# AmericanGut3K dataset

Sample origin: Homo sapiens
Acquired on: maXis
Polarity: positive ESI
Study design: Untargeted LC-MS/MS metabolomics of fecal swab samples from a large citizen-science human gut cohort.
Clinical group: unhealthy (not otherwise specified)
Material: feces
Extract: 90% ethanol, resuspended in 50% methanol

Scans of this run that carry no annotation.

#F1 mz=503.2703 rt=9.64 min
5–20 % at m/z 121.1037,115.0745,400.2408.
> 20 % at m/z 501.3387,457.2841,501.3779,113.0766,409.0916,473.9780,457.3452.

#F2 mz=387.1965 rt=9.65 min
5–20 % at m/z 341.1973,339.3453,269.8869,384.3273,118.0846,343.1012,226.1481,342.1902.
> 20 % at m/z 387.1972,385.2559.

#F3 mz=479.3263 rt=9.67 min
≤ 5 % at m/z 312.1544,124.9364,415.2124.
5–20 % at m/z 435.3573,116.9937,311.1400,267.1706,436.3631.
> 20 % at m/z 479.3248,98.9851.

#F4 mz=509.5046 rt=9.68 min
5–20 % at m/z 283.2826,133.0880,281.2947,253.2593,309.3220,300.3087.
> 20 % at m/z 509.5078,282.2774,254.2492,271.2753.

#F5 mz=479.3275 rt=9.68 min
≤ 5 % at m/z 435.3596,80.9540,361.1826,151.9703,124.9293,114.1401.
5–20 % at m/z 267.1716,436.3691.
> 20 % at m/z 479.3227,98.9855.

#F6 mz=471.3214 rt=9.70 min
> 20 % at m/z 469.3907,155.0713,212.1695,469.3044,469.3557,351.7922,454.3762,89.0658,451.3462,393.2148.

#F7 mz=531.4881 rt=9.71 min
5–20 % at m/z 439.8770,529.3558,529.9151,394.1618,305.0748,523.7318,528.3641,426.2056,517.2419.
> 20 % at m/z 531.4892.

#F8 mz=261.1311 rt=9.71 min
5–20 % at m/z 206.0851,81.0333,235.0857.
> 20 % at m/z 261.1295.

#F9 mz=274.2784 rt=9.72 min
≤ 5 % at m/z 215.1355.
5–20 % at m/z 229.2383,230.2424,213.1047.
> 20 % at m/z 274.2759.

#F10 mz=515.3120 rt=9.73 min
> 20 % at m/z 512.5060,256.2686,330.1333,458.3350,481.9084,402.7426,512.4484,513.3393,267.1743,473.0046.

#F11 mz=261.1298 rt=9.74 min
≤ 5 % at m/z 206.0867.
5–20 % at m/z 223.8867.
> 20 % at m/z 261.1329.

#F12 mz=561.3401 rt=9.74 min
5–20 % at m/z 559.5206,124.0858,515.3213,282.2771,559.2974,375.0802,475.2795,171.0791,210.1206.
> 20 % at m/z 559.3843.

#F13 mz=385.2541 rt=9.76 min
5–20 % at m/z 144.0641,341.2003,207.0272,177.1019,161.1314,283.1503,338.3379,339.3505.
> 20 % at m/z 383.2756,385.2598.

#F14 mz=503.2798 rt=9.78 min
≤ 5 % at m/z 399.2354,213.1295,458.3470.
5–20 % at m/z 501.3710,501.3373,411.2640,458.2910,118.0927.
> 20 % at m/z 503.2807,457.2776.

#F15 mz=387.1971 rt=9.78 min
≤ 5 % at m/z 283.1514,330.2213,162.9951,369.6636,227.0279.
5–20 % at m/z 385.2614,341.1896,80.9490,271.1128.
> 20 % at m/z 387.1982.

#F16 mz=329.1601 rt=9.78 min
5–20 % at m/z 165.1153,270.9658,90.9777,307.0798,327.2149,162.9951.
> 20 % at m/z 329.1607.

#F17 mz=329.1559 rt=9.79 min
5–20 % at m/z 158.9709,255.1277,327.3883,233.9394,213.0755,217.8888,90.9745,269.2477,284.1588.
> 20 % at m/z 329.1563.

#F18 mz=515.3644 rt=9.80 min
> 20 % at m/z 190.9004,512.4929,175.1382,513.3711,458.3440,284.2722,512.3731,261.1898,283.2520,472.9514.

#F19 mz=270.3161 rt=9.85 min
≤ 5 % at m/z 253.8431.
5–20 % at m/z 223.2072,227.2378,189.1172,228.1968,254.1230.
> 20 % at m/z 270.3177.

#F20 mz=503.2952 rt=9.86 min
> 20 % at m/z 457.2784,501.3316,501.3761,458.3416,419.0756,192.9045,165.9199,310.0149,168.0771,242.1081.

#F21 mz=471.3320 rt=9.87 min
≤ 5 % at m/z 353.1657,82.9464,135.0026,469.2490,130.0778,469.3243.
5–20 % at m/z 153.0109,469.2125,451.3065.
> 20 % at m/z 471.3306.

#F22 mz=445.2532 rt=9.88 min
5–20 % at m/z 184.9027,149.0417,279.1534,189.1484,406.4043,229.9719,145.0621.
> 20 % at m/z 443.3413,443.3026,399.2491.

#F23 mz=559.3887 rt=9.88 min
> 20 % at m/z 515.3260,556.4093,124.0880,87.0448,125.0902,413.1199,481.0189,394.2299,473.3088,557.4468.

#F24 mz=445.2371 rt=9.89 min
≤ 5 % at m/z 216.9106,314.2868,258.9753,442.3605,332.9664,400.2549.
5–20 % at m/z 399.2320,443.3108,443.2090.
> 20 % at m/z 445.2380.

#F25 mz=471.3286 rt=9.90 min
≤ 5 % at m/z 98.9865,388.1127,428.0116.
5–20 % at m/z 469.3786,259.8882,133.1043,427.2676,468.3645,429.1376.
> 20 % at m/z 471.3280.

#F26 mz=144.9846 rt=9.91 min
5–20 % at m/z 144.9818,131.9636,123.9663,122.9703.
> 20 % at m/z 121.9657.

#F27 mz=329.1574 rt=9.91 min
5–20 % at m/z 282.2831,90.9787,158.9619,208.1312,283.1528,303.1562,200.9530,284.1541.
> 20 % at m/z 329.1581.

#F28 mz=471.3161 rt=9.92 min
> 20 % at m/z 468.3538,469.3138,193.0458,89.0614,426.2917,468.2647,429.2080,98.9802,432.9180,247.0931.

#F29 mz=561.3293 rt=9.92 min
5–20 % at m/z 124.0878,310.3132,479.3311,559.1228,559.2975,443.1900,282.2816.
> 20 % at m/z 561.3254,559.3813,559.5244.

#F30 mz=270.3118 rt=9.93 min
> 20 % at m/z 85.1015,137.0980.

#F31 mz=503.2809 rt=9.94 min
≤ 5 % at m/z 458.2911,500.4778,310.8463.
5–20 % at m/z 501.3632,457.2733,442.0570,499.3652,214.1165,422.7792.
> 20 % at m/z 503.2834.

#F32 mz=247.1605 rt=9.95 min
≤ 5 % at m/z 148.0929.
5–20 % at m/z 125.0888,206.1417.
> 20 % at m/z 124.0882.

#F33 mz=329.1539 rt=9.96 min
≤ 5 % at m/z 134.9996,286.9925,327.2086.
5–20 % at m/z 327.3884,283.1620,119.0496,190.9063,225.8598,284.3047.
> 20 % at m/z 329.1562.

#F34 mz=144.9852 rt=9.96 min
≤ 5 % at m/z 132.9650,100.0806.
5–20 % at m/z 131.9617.
> 20 % at m/z 121.9669,144.9831.

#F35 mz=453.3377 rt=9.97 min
≤ 5 % at m/z 391.2137,216.9293.
5–20 % at m/z 451.3045,98.9823,451.2308,188.0408,91.0560,450.7319.
> 20 % at m/z 453.3315,187.0367.

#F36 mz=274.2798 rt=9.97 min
> 20 % at m/z 131.0650,90.9778,85.0977,256.2584.

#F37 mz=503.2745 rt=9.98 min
> 20 % at m/z 501.3472,399.2187,457.2698,226.9440,266.1456,358.1978,331.1453,458.2879,371.1883,501.3074.

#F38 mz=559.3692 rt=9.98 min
> 20 % at m/z 87.0434,515.3197,556.3757,479.3187,204.1329,88.0515,90.9758,124.0874,98.9841,117.0945.

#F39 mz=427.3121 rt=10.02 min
≤ 5 % at m/z 384.8434,181.9482.
5–20 % at m/z 90.9819,89.0634,171.0634,80.9457,190.9716,425.3202,151.0746.
> 20 % at m/z 427.3061.

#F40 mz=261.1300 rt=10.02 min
≤ 5 % at m/z 245.1563.
5–20 % at m/z 219.1288,245.1230,115.9650,174.1818.
> 20 % at m/z 261.1284.

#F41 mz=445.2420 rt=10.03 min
≤ 5 % at m/z 167.0514,378.9831,177.0931,443.0620,207.2230.
5–20 % at m/z 399.2369,400.2421,107.9651.
> 20 % at m/z 445.2399,443.3366.

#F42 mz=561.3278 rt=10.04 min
5–20 % at m/z 124.0869,515.3175,558.5217,80.9509,310.2962,559.1933,327.3369.
> 20 % at m/z 559.3858,561.3252,559.5218.

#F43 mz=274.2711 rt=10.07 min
> 20 % at m/z 95.0521,244.0622,206.0841,107.9688.

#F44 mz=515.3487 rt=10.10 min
≤ 5 % at m/z 190.9074,467.3113,336.1347.
5–20 % at m/z 479.3342,179.0707,513.5099,470.3186,512.4813,257.2676.
> 20 % at m/z 515.3556.

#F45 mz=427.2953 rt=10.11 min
> 20 % at m/z 90.9743,190.9086,218.1024,391.0709,269.1454,386.1846,374.9848,297.0285,327.1701,256.9950.

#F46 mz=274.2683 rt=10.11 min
> 20 % at m/z 204.9841,272.2457.

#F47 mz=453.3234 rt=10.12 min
5–20 % at m/z 216.9224,196.0670,242.2848,204.0672,116.9982,451.3830,279.9056.
> 20 % at m/z 453.3282,187.0382,205.0470.

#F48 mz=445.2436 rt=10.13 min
≤ 5 % at m/z 203.1429,275.9238,101.0715.
5–20 % at m/z 443.3254,443.3033,443.3615,443.1471,341.1917.
> 20 % at m/z 445.2438,399.2415.

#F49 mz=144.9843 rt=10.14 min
≤ 5 % at m/z 122.9667.
5–20 % at m/z 131.9625.
> 20 % at m/z 121.9666,144.9833.

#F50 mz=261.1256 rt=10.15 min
> 20 % at m/z 90.9743,124.0901,107.9675,146.9754,210.8935,259.2747,177.1180,175.0846,189.0914,235.0861.

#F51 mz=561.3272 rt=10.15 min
≤ 5 % at m/z 282.2853,485.2390,516.3184.
5–20 % at m/z 310.3151,124.0859,558.3655,375.3048.
> 20 % at m/z 561.3216,559.3827,559.5188.

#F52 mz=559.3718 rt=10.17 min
> 20 % at m/z 513.3715,457.3049,185.9981,133.0894,305.3814,557.5207,272.2218,430.9906,353.2285,556.3840.

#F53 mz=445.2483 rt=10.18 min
≤ 5 % at m/z 89.0621,341.8927,140.9769,400.2332.
5–20 % at m/z 399.2410,355.1198,275.1665,140.0468.
> 20 % at m/z 445.2416,443.3266.

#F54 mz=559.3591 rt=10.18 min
> 20 % at m/z 124.0889,515.3145,557.4008,326.8821,87.0469,557.5293,158.9658,207.0644,479.3243,556.3879.

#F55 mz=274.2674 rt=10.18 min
> 20 % at m/z 190.1042,125.9773,206.9027,239.1031,256.2609,246.0589,204.9819,217.1092.

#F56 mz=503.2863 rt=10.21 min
≤ 5 % at m/z 501.5657,131.0892,399.2494,432.9831,457.2287.
5–20 % at m/z 457.2875,501.3356,501.3770,458.2834.
> 20 % at m/z 503.2809.

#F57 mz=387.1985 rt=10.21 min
≤ 5 % at m/z 216.9180,342.1911.
5–20 % at m/z 341.1956,339.3694,150.9966,295.1974,156.9482.
> 20 % at m/z 387.1994,385.2548,385.2944.

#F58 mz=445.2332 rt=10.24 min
5–20 % at m/z 354.9861.
> 20 % at m/z 443.3328,443.3034,399.2389,400.2423,443.2673,137.0612,403.1975,172.0884,312.9566.

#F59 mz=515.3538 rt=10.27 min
≤ 5 % at m/z 207.1013,216.9261,513.5385,495.8503,182.1060,291.0423,315.1854.
5–20 % at m/z 283.2593,379.9212.
> 20 % at m/z 515.3585.

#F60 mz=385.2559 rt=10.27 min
5–20 % at m/z 216.9163,109.0985,338.3237,120.9885,383.1713,142.1214,259.1384.
> 20 % at m/z 383.2785,385.2550,341.1971.

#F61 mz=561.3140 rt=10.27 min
5–20 % at m/z 310.3097,140.9756,493.2576,288.2000,457.2721,226.9455,330.2403.
> 20 % at m/z 559.3776,559.5167,515.3187.

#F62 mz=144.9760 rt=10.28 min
≤ 5 % at m/z 122.9681,123.9724,117.9726.
5–20 % at m/z 131.9606.
> 20 % at m/z 121.9671.

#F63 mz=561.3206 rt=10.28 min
≤ 5 % at m/z 175.1306,190.8991,87.0440,545.3922.
5–20 % at m/z 515.3237,559.5229,158.9628,457.2747.
> 20 % at m/z 559.3775,561.3247.

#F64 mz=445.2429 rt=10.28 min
5–20 % at m/z 442.3787,443.3272,399.2386,404.9857,172.9698,430.3409,400.2348,216.9346.
> 20 % at m/z 445.2409,443.2821.

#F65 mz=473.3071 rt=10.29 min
≤ 5 % at m/z 205.0360,427.0382,407.2090,424.8375.
5–20 % at m/z 344.9779,132.9890,264.0628,321.1893.
> 20 % at m/z 471.3311,473.3032.

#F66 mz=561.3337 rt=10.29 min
≤ 5 % at m/z 137.0992,518.9869,411.1638,87.0456,426.0850,531.8641.
5–20 % at m/z 124.0874.
> 20 % at m/z 561.3289,559.3835,559.5167.

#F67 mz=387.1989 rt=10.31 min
≤ 5 % at m/z 385.1575,369.0314,92.0533,270.1725,339.3442,351.1953.
5–20 % at m/z 341.1943,243.1310.
> 20 % at m/z 387.2010,385.2561.

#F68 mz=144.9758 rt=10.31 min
≤ 5 % at m/z 100.1170.
5–20 % at m/z 131.9623,122.9657.
> 20 % at m/z 121.9667.

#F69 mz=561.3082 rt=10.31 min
5–20 % at m/z 495.3135,558.3542,395.1684,520.9807,525.2683,528.3094,87.0455.
> 20 % at m/z 559.3842,559.5146,515.3236.

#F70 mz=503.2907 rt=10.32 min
≤ 5 % at m/z 416.9789,345.2437,458.2808,438.2257,168.0768.
5–20 % at m/z 457.2811,501.3194,399.2383,433.0727.
> 20 % at m/z 503.2836.

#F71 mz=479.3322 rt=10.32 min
> 20 % at m/z 311.1421,98.9833,226.9509,124.9394,80.9501,281.2978,409.0327,312.1480,413.2621,188.0378.

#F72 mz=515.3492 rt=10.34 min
≤ 5 % at m/z 233.9020,469.3169,496.8447,513.3429,232.9697,327.2004.
5–20 % at m/z 512.5127,512.2568,135.0036.
> 20 % at m/z 515.3551.

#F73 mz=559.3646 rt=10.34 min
> 20 % at m/z 515.3211,557.3726,468.9288,556.3596,354.0394,429.1411,117.0937,355.0007,230.2026,411.2881.

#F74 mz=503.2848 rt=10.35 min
5–20 % at m/z 458.2843,501.3554,457.2751,433.0011,437.1962,341.2088,298.9729,217.0862,419.9936.
> 20 % at m/z 503.2819.

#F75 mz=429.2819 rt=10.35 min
5–20 % at m/z 226.9499,360.1617,90.9749,131.0855,209.0603,359.1991,179.9816,427.0045.
> 20 % at m/z 427.3017,429.2819.

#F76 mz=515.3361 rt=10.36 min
> 20 % at m/z 513.3309,512.4960,256.2707,469.3516,479.3176,513.5051,287.1404,470.2537,290.9610,432.9645.

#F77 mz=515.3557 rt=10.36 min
≤ 5 % at m/z 457.3467,298.9802,256.2638,86.0942,513.3275.
5–20 % at m/z 513.5115,513.3947,283.2693,448.9853.
> 20 % at m/z 515.3530.

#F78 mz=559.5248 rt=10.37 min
5–20 % at m/z 377.1509.
> 20 % at m/z 515.3174,559.5167,87.0446,557.3805,469.3247,124.0866,332.9963,514.9861,512.4499.

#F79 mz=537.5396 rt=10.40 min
≤ 5 % at m/z 479.7015.
5–20 % at m/z 300.3135,535.3224,479.3308,256.2635,216.9284,182.9565.
> 20 % at m/z 282.2803,537.5324,283.2767.

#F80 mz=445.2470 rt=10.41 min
≤ 5 % at m/z 288.0029,443.2289,415.2037.
5–20 % at m/z 443.2948,443.3429,399.2434,341.2054,80.9348,136.0799.
> 20 % at m/z 445.2427.

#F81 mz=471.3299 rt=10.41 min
≤ 5 % at m/z 469.1743,287.1229,181.0784,105.0700,404.9768,235.0910.
5–20 % at m/z 469.3008,431.0157,332.9824.
> 20 % at m/z 471.3288.

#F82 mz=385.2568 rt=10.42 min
5–20 % at m/z 185.0924,205.1537,80.9436,123.0811,383.3318,97.0609.
> 20 % at m/z 383.2750,385.2557,341.1949,342.1924.

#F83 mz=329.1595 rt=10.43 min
≤ 5 % at m/z 327.3845.
5–20 % at m/z 90.9784,283.1551,106.0837,312.3231,271.2805,90.9524,232.0643,327.2115.
> 20 % at m/z 329.1596.

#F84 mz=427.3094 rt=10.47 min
5–20 % at m/z 383.2473,230.9879,292.9955,387.0015,98.9171,258.9604,208.9133,425.2080,357.0610.
> 20 % at m/z 427.3032.

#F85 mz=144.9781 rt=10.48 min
≤ 5 % at m/z 122.9707,123.9632.
5–20 % at m/z 131.9636,116.9741.
> 20 % at m/z 121.9670.

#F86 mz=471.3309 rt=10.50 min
≤ 5 % at m/z 173.0750,468.2445,260.0562,415.1025.
5–20 % at m/z 469.3583,347.1322,468.9738,255.1183,333.9825.
> 20 % at m/z 471.3333.

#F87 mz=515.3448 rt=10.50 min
5–20 % at m/z 513.3531,469.3145,513.2433,218.9279,449.0735,484.3694,513.1594,472.9692,463.2465.
> 20 % at m/z 515.3519.

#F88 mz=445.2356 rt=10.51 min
> 20 % at m/z 443.2946,399.2369,384.1811,443.3357,90.9803,226.9492,103.9885,208.9225,286.8293,428.2182.

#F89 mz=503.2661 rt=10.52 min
> 20 % at m/z 501.3441,457.2773,437.1856,501.2987,459.2870,106.9499,227.0682,128.0658,269.0040,432.9713.
